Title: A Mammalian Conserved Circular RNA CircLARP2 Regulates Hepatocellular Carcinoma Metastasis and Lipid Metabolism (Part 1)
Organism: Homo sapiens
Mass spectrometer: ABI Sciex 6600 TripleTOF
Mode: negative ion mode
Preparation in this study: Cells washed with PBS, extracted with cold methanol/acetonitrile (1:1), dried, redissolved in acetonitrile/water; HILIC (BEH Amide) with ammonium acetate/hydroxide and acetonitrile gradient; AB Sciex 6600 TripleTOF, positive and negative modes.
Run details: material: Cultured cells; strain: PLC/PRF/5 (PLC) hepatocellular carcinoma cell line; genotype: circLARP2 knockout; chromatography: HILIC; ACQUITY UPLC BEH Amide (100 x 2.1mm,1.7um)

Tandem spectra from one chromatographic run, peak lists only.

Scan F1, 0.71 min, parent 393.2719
**Dominant, >70%** 325.1799	375.0231
**Minor, 10-30%** 59.0158	61.9873	80.9630	96.9592	180.0353	183.0151	192.0506	255.2319	271.0743	271.0835	313.2580	376.0361

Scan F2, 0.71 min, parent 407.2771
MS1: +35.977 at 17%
**Dominant, >70%** 129.0586
**Minor, 10-30%** 130.0614	255.2319	325.1723	375.0204
**Trace, <10%** 59.0115	68.9999	96.9592	110.9837	112.9776	151.0103	227.1944	279.2295	311.2939	313.2654	375.0367	376.0306	393.0025	393.2281

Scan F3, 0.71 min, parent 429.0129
**Dominant, >70%** 371.0581
**Minor, 10-30%** 61.9884	93.0356	100.9312	100.9411	116.9306	129.0522	243.0806	271.0696	272.0769	408.2027
**Trace, <10%** 59.0180	96.9619	271.0789	277.0150	325.1748	353.0472	372.0576	375.0122	375.0395	407.2324	408.2283	408.3078

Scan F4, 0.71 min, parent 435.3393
**Dominant, >70%** 129.0586
**Major, 30-70%** 255.2364
**Minor, 10-30%** 157.1249	351.0330	371.0581	375.0150	375.0340	375.2490	429.0678	435.3395
**Trace, <10%** 59.0115	61.9873	133.0007	157.1090	256.2318	271.0674	272.0769	283.2590	307.2561	307.2660	351.0461	376.0115	429.0852

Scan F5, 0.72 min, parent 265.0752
**Dominant, >70%** 96.9634
**Major, 30-70%** 61.9907	79.9597
**Minor, 10-30%** 68.9999	80.9668	116.0738	129.0602	150.0330	180.0297	265.0791
**Trace, <10%** 42.0015	152.0378	165.0552	171.0442

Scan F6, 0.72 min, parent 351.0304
**Dominant, >70%** 351.0331
**Minor, 10-30%** 255.2321
**Trace, <10%** 61.9885	79.9610	96.9606	116.0692	129.0555	158.0634	180.0222	221.1567	265.1500	269.0724	271.2248	287.0842	290.3600

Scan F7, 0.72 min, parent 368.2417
**Dominant, >70%** 351.0305
**Major, 30-70%** 61.9885	255.2276
**Minor, 10-30%** 59.0126	80.9668	96.9592	108.0210	195.0416	255.2433	287.0699
**Trace, <10%** 59.0169	79.9535	109.0310	197.0641	271.2364	283.2663	284.2581	351.2280

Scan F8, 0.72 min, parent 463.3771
**Dominant, >70%** 388.2455
**Minor, 10-30%** 157.1214	283.2639
**Trace, <10%** 59.0148	61.9863	124.0105	152.9957	255.2231	256.2343	311.1503	367.3460	389.2290

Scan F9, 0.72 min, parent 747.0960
**Dominant, >70%** 353.0368
**Major, 30-70%** 284.2486	327.2256	328.2303	371.0529
**Minor, 10-30%** 283.2285	283.2474	284.2343	354.0540	436.2785	536.5035	673.5109	673.5327	698.4878	698.5510	699.4946
**Trace, <10%** 146.9612	229.1898	253.2068	253.2291	279.2320	281.2526	301.2125	328.2125	371.0800	419.2751	437.2652	437.2828

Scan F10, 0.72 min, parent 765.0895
**Dominant, >70%** 747.5222
**Major, 30-70%** 61.9885	353.0526	371.0502	688.5413
**Minor, 10-30%** 281.2479	282.2479	283.2474	303.2229	304.2343	327.2154	327.2332	328.2329	372.0605	673.5218	691.5015	698.4952	746.4968	747.0881	747.4646	747.5721
**Trace, <10%** 283.2024	284.2438	301.2149	355.0568	436.2697	673.4926	687.5388

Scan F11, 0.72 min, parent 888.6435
**Dominant, >70%** 129.0555
**Minor, 10-30%** 371.0800	673.5109	716.5209	744.5555	747.5068	765.5164	765.5475
**Trace, <10%** 157.1197	281.2408	282.2456	303.2229	304.2343	327.2256	353.0395	371.0313	687.5167	687.5424	688.5376	690.5042	691.5015	691.5347	716.4796	717.5143	744.4865	744.5095	746.5045	765.0966

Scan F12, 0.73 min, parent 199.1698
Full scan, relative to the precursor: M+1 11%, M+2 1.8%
**Dominant, >70%** 61.9896	116.9277
**Major, 30-70%** 55.0154	79.9535	93.0343	135.0390	155.1182	179.1033	183.0133

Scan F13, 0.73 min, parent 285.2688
**Dominant, >70%** 285.2705
**Major, 30-70%** 138.0701	157.1179	157.1285	179.1071	180.0372	195.1377	207.0400
**Minor, 10-30%** 59.0115	61.9851	82.9525	109.0648	138.0783	165.0245	195.1515

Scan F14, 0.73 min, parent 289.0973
**Dominant, >70%** 74.0085
**Major, 30-70%** 285.2610	285.2776
**Minor, 10-30%** 61.9896	68.9964	95.0524	146.9646	157.1285	171.0552	267.2661	271.0698

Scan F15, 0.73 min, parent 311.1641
**Dominant, >70%** 311.1676
**Minor, 10-30%** 183.0095
**Trace, <10%** 74.0049	96.9537	96.9661	111.0844	113.0942	129.0555	155.1042	170.0038	184.0164	213.1479	269.2061

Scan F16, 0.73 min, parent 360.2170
**Dominant, >70%** 353.0447
**Trace, <10%** 59.0148	79.9560	93.0316	195.0435	271.0744	272.0840	273.0909	289.0732	289.0900	354.0434

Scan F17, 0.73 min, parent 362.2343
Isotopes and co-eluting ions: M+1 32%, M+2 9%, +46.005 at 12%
**Dominant, >70%** 353.0474
**Major, 30-70%** 61.9885	360.2119
**Minor, 10-30%** 59.0126	79.9509	79.9572	80.9643	254.2520	277.0222	289.0852	298.9998	360.2279

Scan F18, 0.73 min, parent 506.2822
**Dominant, >70%** 281.2502
**Major, 30-70%** 362.2281
**Minor, 10-30%** 140.0136	196.0338	242.0413	353.0342	360.2119	362.1800	362.2576	371.0529	372.0524	375.0233	376.0417

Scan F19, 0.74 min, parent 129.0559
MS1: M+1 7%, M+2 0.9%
**Dominant, >70%** 83.0510
**Major, 30-70%** 129.0586

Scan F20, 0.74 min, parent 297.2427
**Dominant, >70%** 93.0357	129.0554	183.0113	277.1812	297.2383
**Major, 30-70%** 79.9622	205.1558
**Minor, 10-30%** 112.9851	132.0448	141.1281	158.0598	171.0974	176.1202	184.0125	217.0882	233.1913	277.2046

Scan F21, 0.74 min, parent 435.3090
**Dominant, >70%** 129.0554
**Major, 30-70%** 157.1249	255.2365
**Minor, 10-30%** 96.9564	271.0697	351.0278	375.0205	375.2328	375.2600	377.0095
**Trace, <10%** 59.0115	61.9896	132.9862	283.2544	323.2571

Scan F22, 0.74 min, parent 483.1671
**Dominant, >70%** 483.1627
**Trace, <10%** 283.2567	353.0525	354.0565	375.0341	375.2437	403.2047	403.2216	404.2013	436.2519

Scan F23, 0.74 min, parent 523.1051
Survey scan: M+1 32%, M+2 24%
**Dominant, >70%** 371.0636	483.1720
**Minor, 10-30%** 353.0420	375.0287	483.2122	484.1640
**Trace, <10%** 61.9862	165.0840	372.0414	393.0276	403.1906	403.2131	438.2617	483.2863	483.2986

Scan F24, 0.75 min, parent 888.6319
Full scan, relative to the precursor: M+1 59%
**Dominant, >70%** 129.0554	865.5007
**Minor, 10-30%** 157.1249	327.2356	716.5019	716.5583	744.5514
**Trace, <10%** 82.9550	405.8131	745.5370	865.5502	866.4848

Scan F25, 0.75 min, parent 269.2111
**Dominant, >70%** 59.0158
**Major, 30-70%** 74.0073	80.9655	89.0194	93.0384	117.0553	189.0384	197.1903

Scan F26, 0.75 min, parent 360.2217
**Dominant, >70%** 360.2171
**Major, 30-70%** 180.0315	269.2152
**Minor, 10-30%** 59.0158	115.0406	116.9230	158.1252	269.2452

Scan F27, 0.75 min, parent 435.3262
**Dominant, >70%** 129.0538	157.1232	255.2297
**Minor, 10-30%** 351.0357	375.0314
**Trace, <10%** 59.0104	61.9896	78.9577	110.9837	130.0550	132.9975	146.9662	178.9980	192.0506	256.2319	283.2567	283.2709	323.2444	375.2382	376.0307	418.2111	418.2887	418.3174

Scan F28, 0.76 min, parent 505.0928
**Dominant, >70%** 375.0314
**Major, 30-70%** 353.0472
**Minor, 10-30%** 129.0570	255.2320	283.2662	371.0528
**Trace, <10%** 59.0126	61.9873	110.9585	157.1196	157.1267	227.2008	281.2384	325.1749	375.2518	376.0198	435.2253	435.2781	435.3367	435.3543	436.2343

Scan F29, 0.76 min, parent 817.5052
**Dominant, >70%** 743.5319	744.5475
**Major, 30-70%** 743.5663
**Minor, 10-30%** 61.9918	255.2365	279.2390	281.2454	282.2525	327.2280	328.2455	375.0178	375.0396	742.5207	742.5552	768.5399
**Trace, <10%** 84.9532	116.9261	253.2067	327.2102	353.0367	507.3232	564.3275	688.5336	716.4906	741.5294	758.4878	766.5079	767.4846

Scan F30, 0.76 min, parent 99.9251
**Dominant, >70%** 41.9997	99.9231

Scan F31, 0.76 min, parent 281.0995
**Dominant, >70%** 129.0571
**Major, 30-70%** 79.9572	96.9592
**Minor, 10-30%** 61.9896	77.0454	112.9837	185.1523	241.0717	241.0804
**Trace, <10%** 41.9979	107.0491	131.0457	151.0329	151.0450	169.0379	196.0142	210.9851	253.1554	269.1554	271.1624

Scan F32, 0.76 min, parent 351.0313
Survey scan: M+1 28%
**Dominant, >70%** 351.0280
**Minor, 10-30%** 287.0676
**Trace, <10%** 79.9560	80.9694	96.9537	129.0523	146.9578	157.1250	171.1196	221.1588	255.2366	255.2456	269.0609	271.1647	271.2110	281.2456	285.0523	286.0615

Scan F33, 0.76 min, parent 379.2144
**Dominant, >70%** 351.0306
**Major, 30-70%** 96.9579
**Minor, 10-30%** 79.9585	129.0571	255.2299	271.2226	283.2593	287.0700	299.2551
**Trace, <10%** 59.0159	127.0805	129.0411	157.1285	171.1361	258.0662	281.2433	351.2044

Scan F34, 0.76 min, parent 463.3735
**Dominant, >70%** 157.1215	283.2593
**Major, 30-70%** 59.0159	61.9885	255.2321
**Minor, 10-30%** 96.9551	129.0523	281.2386	299.2527	351.0254	375.0208	379.0752	379.1956	379.2394

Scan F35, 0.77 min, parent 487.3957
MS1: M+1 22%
**Dominant, >70%** 157.1232
**Minor, 10-30%** 129.0571

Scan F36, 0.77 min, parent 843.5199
**Dominant, >70%** 843.5184
**Major, 30-70%** 769.5535	770.5712
**Minor, 10-30%** 61.9885	305.2621	327.2282	742.5212	769.6666	793.5623
**Trace, <10%** 82.9525	141.0163	281.2386	281.2456	293.1609	293.1778	699.5840	768.5248	768.5599	769.6042	770.6025	792.5334

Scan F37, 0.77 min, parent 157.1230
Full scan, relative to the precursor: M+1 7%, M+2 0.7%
**Dominant, >70%** 59.0137	157.1197
**Major, 30-70%** 79.9560	93.0330	121.0259
**Minor, 10-30%** 44.9935	79.9635	92.0247	137.0961	139.1106

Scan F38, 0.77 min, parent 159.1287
**Dominant, >70%** 99.9273	116.9277
**Major, 30-70%** 123.9041	129.0555	130.0679	131.0666	157.1250
**Minor, 10-30%** 65.0115	79.9572	84.9351	129.0459

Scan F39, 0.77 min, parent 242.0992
**Dominant, >70%** 61.9907
**Trace, <10%** 59.0137	79.9560	116.9307	147.0276	156.9806	156.9947	162.0597

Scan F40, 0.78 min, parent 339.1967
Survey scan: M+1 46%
**Dominant, >70%** 339.1983
**Minor, 10-30%** 59.0159
**Trace, <10%** 41.9979	61.9874	79.9585	96.9620	129.0523	183.0133	187.0078	221.1129	226.0840	253.0816	255.2276

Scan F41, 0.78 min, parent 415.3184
**Dominant, >70%** 339.1957
**Major, 30-70%** 59.0169	93.0371	339.3277	355.0622
**Minor, 10-30%** 96.9523	157.1232	159.1252	255.2299	263.0174	277.0036	281.2456	339.2242	357.0401

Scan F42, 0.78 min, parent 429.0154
**Dominant, >70%** 371.0476	415.3198
**Minor, 10-30%** 129.0555	271.0653	271.0768	277.0060	277.0223	353.0396	372.0497	375.0235
**Trace, <10%** 59.0159	61.9885	93.0289	93.0371	100.9341	157.0000	272.0887	298.9853	339.1880	353.0528	355.0542	372.0714	385.2336	393.0390	399.8206	411.2863	416.0475	416.2740

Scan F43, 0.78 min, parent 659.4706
**Dominant, >70%** 253.2225
**Major, 30-70%** 168.0400	197.0030	255.2232	272.0934	355.0595	371.0314	371.0530	415.1967	415.3227	423.2378	429.0710	429.2137	429.3010

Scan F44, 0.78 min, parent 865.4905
**Dominant, >70%** 327.2358
**Minor, 10-30%** 281.2527	283.2427	791.5172	791.5725	792.5612	799.4631	799.5148	799.5545	799.6340	800.5084	800.5362	862.7792
**Trace, <10%** 152.9940	162.9320	328.2330	463.2109	659.4942	750.5413	790.5450	792.5018	799.5863	800.4487	800.5640

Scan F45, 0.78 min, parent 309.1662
**Dominant, >70%** 129.0571
**Minor, 10-30%** 96.9662	129.0731	152.0899
**Trace, <10%** 99.0206	112.9882	157.1251	247.1684	252.0992

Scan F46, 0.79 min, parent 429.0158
**Dominant, >70%** 157.1216
**Major, 30-70%** 371.0586
**Minor, 10-30%** 93.0371	100.9314	255.2367	271.0770	272.0819	277.0084	299.0098	337.2036	353.0529	372.0554
**Trace, <10%** 59.0159	129.0555	156.9877	277.0692	337.1855	355.0438	355.0570	390.9888	411.2751

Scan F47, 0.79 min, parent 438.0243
**Dominant, >70%** 353.0450
**Minor, 10-30%** 375.0264
**Trace, <10%** 157.1233	354.0358	354.0516	371.0559	429.0450	429.1877

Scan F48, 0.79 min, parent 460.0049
**Dominant, >70%** 353.0450
**Minor, 10-30%** 61.9918	146.9630	354.0464	375.0291
**Trace, <10%** 129.0524	130.0567	351.9265	429.0858	438.0239

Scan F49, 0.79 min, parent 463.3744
**Dominant, >70%** 283.2618
**Major, 30-70%** 157.1233
**Minor, 10-30%** 59.0137	281.2458	284.2701	353.0345	354.0596	375.0345	463.3774
**Trace, <10%** 59.0181	61.9874	129.0524	153.0063	223.0226	255.2278

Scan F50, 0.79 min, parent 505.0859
**Dominant, >70%** 375.0291
**Major, 30-70%** 353.0476
**Minor, 10-30%** 157.1198	283.2641	463.3683
**Trace, <10%** 61.9907	129.0508	223.0289	277.0178	371.0505	376.0257	463.3925

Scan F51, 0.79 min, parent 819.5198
**Dominant, >70%** 745.5494
**Major, 30-70%** 281.2481
**Minor, 10-30%** 61.9874	282.2505	327.2232	353.0424
**Trace, <10%** 116.9247	255.2300	256.2164	279.2346	283.2334	283.2429	353.0556	375.0100	375.0237	459.1706	463.3774	742.5139	742.5406	743.5365	744.5330	744.5790	745.6300	746.5435	760.5140	769.5500	769.6163	770.5326
